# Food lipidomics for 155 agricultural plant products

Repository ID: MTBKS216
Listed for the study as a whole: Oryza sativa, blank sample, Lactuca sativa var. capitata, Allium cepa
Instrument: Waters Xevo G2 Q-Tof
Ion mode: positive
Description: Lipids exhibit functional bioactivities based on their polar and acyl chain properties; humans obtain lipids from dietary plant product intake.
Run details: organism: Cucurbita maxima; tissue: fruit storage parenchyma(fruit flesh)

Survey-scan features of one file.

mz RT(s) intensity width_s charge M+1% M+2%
365.105 13 2.3e4 7 - - -
360.147 14 1.2e3 7 - - -
203.053 15 4.4e4 6 1 8 -
381.079 15 2.6e4 6 1 14 9
219.027 15 1.3e4 5 - - -
127.040 15 5.3e3 4 - - -
275.109 15 5.2e3 6 - - -
145.051 15 4.8e3 6 1 7 -
138.057 15 4.6e3 7 - - -
425.154 15 4.5e3 6 - - -
273.097 15 2.0e3 6 - - -
118.087 15 1.4e3 6 - - -
291.047 17 8.0e3 6 - - -
275.074 17 7.2e3 6 - - -
180.087 17 6.5e3 6 1 10 -
289.090 17 3.0e3 6 - - -
409.181 17 2.4e3 6 - - -
189.042 17 2.3e3 7 - - -
163.059 17 1.8e3 7 - - -
198.099 17 1.8e3 6 - - -
207.138 17 1.6e3 7 - - -
132.104 17 1.1e3 6 - - -
209.154 21 1.3e3 5 - - -
269.199 30 1.4e3 3 - - -
249.205 33 1.7e3 3 - - -
144.983 34 1.6e3 17 - - -
190.958 36 1.1e3 7 - - -
269.201 37 1.5e3 7 - - -
269.198 43 2.0e3 3 - - -
197.001 44 1.2e3 3 - - -
269.201 46 2.6e3 7 1 21 -
268.190 47 2.7e3 3 - - -
144.983 48 1.1e3 13 - - -
267.186 48 6.5e3 6 - - -
268.193 48 2.7e3 4 - - -
288.288 48 1.3e3 7 - - -
149.932 54 1.2e3 8 - - -
147.932 65 1.1e3 5 - - -
149.932 72 1.5e3 1 - - -
279.159 76 2.0e3 6 - - -
149.023 77 4.5e3 6 1 10 -
190.959 80 1.3e3 9 - - -
518.322 81 1.3e3 3 - - -
518.328 84 1.5e3 5 - - -
190.958 93 1.1e3 5 - - -
520.340 101 2.3e3 4 1 28 -
190.958 101 1.1e3 6 - - -
147.932 101 1.1e3 10 - - -
504.323 107 1.3e4 4 1 36 7
487.296 107 6.9e3 4 1 32 5
505.326 107 4.0e3 4 1 22 -
545.351 107 1.8e3 4 1 55 51
545.357 108 1.1e3 4 - - -
228.232 110 1.5e3 3 - - -
615.247 112 1.3e3 4 - - -
615.239 112 1.6e3 3 1 35 28
497.340 113 2.8e3 1 1 34 -
614.242 113 1.2e3 1 - - -
147.932 114 1.1e3 3 - - -
496.340 114 1.2e4 6 - - -
454.291 115 1.5e3 4 1 27 -
353.269 118 4.3e3 6 1 13 -
261.222 119 1.3e3 6 - - -
147.933 120 1.1e3 13 - - -
522.355 121 1.9e3 4 1 37 -
566.380 130 2.0e5 5 1 33 7
383.316 130 1.6e3 4 1 19 -
588.364 130 1.5e3 5 - - -
263.233 133 1.2e3 3 - - -
301.236 136 5.2e3 4 1 17 -
241.179 136 4.3e3 4 - - -
315.252 137 4.3e4 4 1 20 3
259.190 137 4.1e3 4 - - -
593.275 139 5.9e3 4 1 36 -
256.263 142 3.6e3 3 1 19 -
600.424 144 1.7e3 2 - - -
524.372 145 1.2e3 4 - - -
413.328 145 1.1e3 2 - - -
601.430 146 1.4e3 4 - - -
149.932 146 1.1e3 2 - - -
600.418 149 3.2e4 6 - - -
601.423 149 2.5e4 4 1 33 6
583.412 149 5.5e3 3 1 44 -
282.280 149 1.3e3 3 - - -
565.410 150 1.5e3 5 - - -
282.220 158 5.5e3 3 1 21 -
281.215 158 1.2e3 2 - - -
601.424 162 8.1e4 4 1 38 9
600.417 162 3.8e4 6 - - -
583.415 162 7.3e3 4 1 50 9
228.195 162 5.0e3 4 - - -
284.292 167 4.1e3 4 - - -
584.423 170 1.3e4 4 1 47 11
228.195 170 4.7e3 4 - - -
244.190 171 1.2e3 4 1 16 -
310.308 176 3.7e3 3 - - -
149.934 179 1.1e3 3 - - -
600.414 180 2.2e4 10 - - -
602.425 180 4.2e3 9 - - -
310.311 180 2.5e3 4 - - -
585.425 184 2.7e4 4 1 34 9
584.418 184 1.9e4 5 - - -
583.416 184 1.1e3 8 - - -
391.283 187 3.4e4 7 1 24 6
149.025 187 8.8e3 8 1 7 -
167.035 187 6.1e3 7 1 11 -
279.159 187 5.2e3 7 1 19 -
599.409 187 1.6e3 5 - - -
413.265 188 1.8e3 9 - - -
592.456 188 1.7e3 4 - - -
597.413 188 1.6e3 4 - - -
209.082 188 1.5e3 7 - - -
395.366 188 1.2e3 4 1 23 -
371.315 190 3.6e3 5 - - -
856.516 191 1.6e3 3 - - -
383.363 192 1.2e3 3 - - -
580.455 193 1.5e3 3 - - -
392.284 193 2.1e3 5 - - -
584.412 193 1.9e3 2 - - -
784.547 193 1.3e3 2 1 80 -
575.430 195 5.5e3 3 1 44 -
395.368 195 5.1e3 3 1 31 -
597.409 195 3.6e3 5 - - -
1171.833 195 1.7e3 4 1 63 -
255.210 195 1.4e3 3 - - -
592.455 195 9.1e3 3 - - -
1278.723 195 5.6e3 3 1 62 31
255.214 195 1.4e3 2 - - -
1283.693 195 1.4e3 3 - - -
312.325 196 1.7e3 6 - - -
584.421 197 3.6e4 5 - - -
585.426 197 2.8e4 4 1 33 7
583.414 199 3.9e3 4 - - -
338.341 200 7.9e4 5 1 25 4
675.673 200 1.4e4 4 - - -
599.427 200 2.6e3 6 1 34 21
321.314 200 2.5e3 6 - - -
1116.667 201 5.4e4 4 1 60 23
594.471 201 1.9e4 5 1 35 8
577.445 201 1.1e4 5 - - -
397.382 201 1.1e4 5 1 26 -
613.482 201 1.1e3 6 - - -
1121.618 204 3.9e3 7 - - -
567.420 205 2.3e3 10 - - -
1281.738 206 5.5e3 5 1 43 -
419.313 206 2.2e3 9 1 18 -
1285.697 206 2.0e3 4 - - -
551.423 207 4.4e4 5 1 46 10
568.425 207 4.4e4 6 1 55 13
392.286 208 1.2e3 9 - - -
954.613 210 2.0e5 5 1 57 20
836.538 210 7.3e3 5 - - -
724.490 210 6.3e3 6 1 44 -
959.571 210 4.4e3 6 - - -
595.472 210 1.5e3 6 - - -
834.532 211 4.2e4 5 - - -
850.542 211 3.6e4 6 1 49 14
833.516 211 3.6e4 6 - - -
573.485 211 3.0e4 10 1 39 10
427.360 211 1.6e3 13 - - -
1045.493 211 1.1e3 7 - - -
1118.683 213 6.5e4 6 1 68 -
930.610 215 3.5e3 5 1 61 -
778.536 217 2.8e5 7 1 50 14
736.488 217 2.8e4 5 1 47 -
1282.741 217 2.9e3 7 - - -
764.526 217 2.0e3 10 - - -
782.550 217 1.8e3 10 - - -
762.525 218 2.0e4 5 - - -
745.497 218 1.3e4 6 1 39 -
740.524 218 3.4e3 7 1 39 -
726.506 220 1.2e4 8 - - -
1094.685 220 1.0e4 6 - - -
709.480 220 2.0e3 6 1 46 12
766.546 220 1.8e3 8 - - -
1487.018 220 1.5e3 12 - - -
956.629 222 2.2e5 6 1 59 -
852.556 222 2.2e4 6 - - -
754.536 222 1.2e4 10 - - -
576.504 222 9.4e3 12 - - -
961.587 222 5.2e3 6 - - -
616.500 222 1.2e3 11 - - -
1120.695 224 2.0e4 8 1 74 -
835.536 224 1.0e4 14 - - -
712.486 224 1.4e3 24 - - -
794.566 226 3.5e4 9 - - -
614.483 226 1.4e4 12 - - -
698.543 226 3.0e3 6 - - -
780.551 228 4.3e5 8 1 48 -
738.505 228 6.6e4 8 1 49 13
783.560 228 1.3e4 8 - - -
1465.022 228 1.0e4 6 - - -
747.517 228 9.0e3 12 - - -
1467.031 228 4.7e3 8 - - -
427.376 228 2.3e3 6 - - -
932.628 230 1.5e5 6 1 54 -
702.505 230 2.1e4 8 1 41 -
728.522 230 7.5e3 8 - - -
730.533 230 4.9e3 10 1 38 -
685.478 230 4.3e3 8 - - -
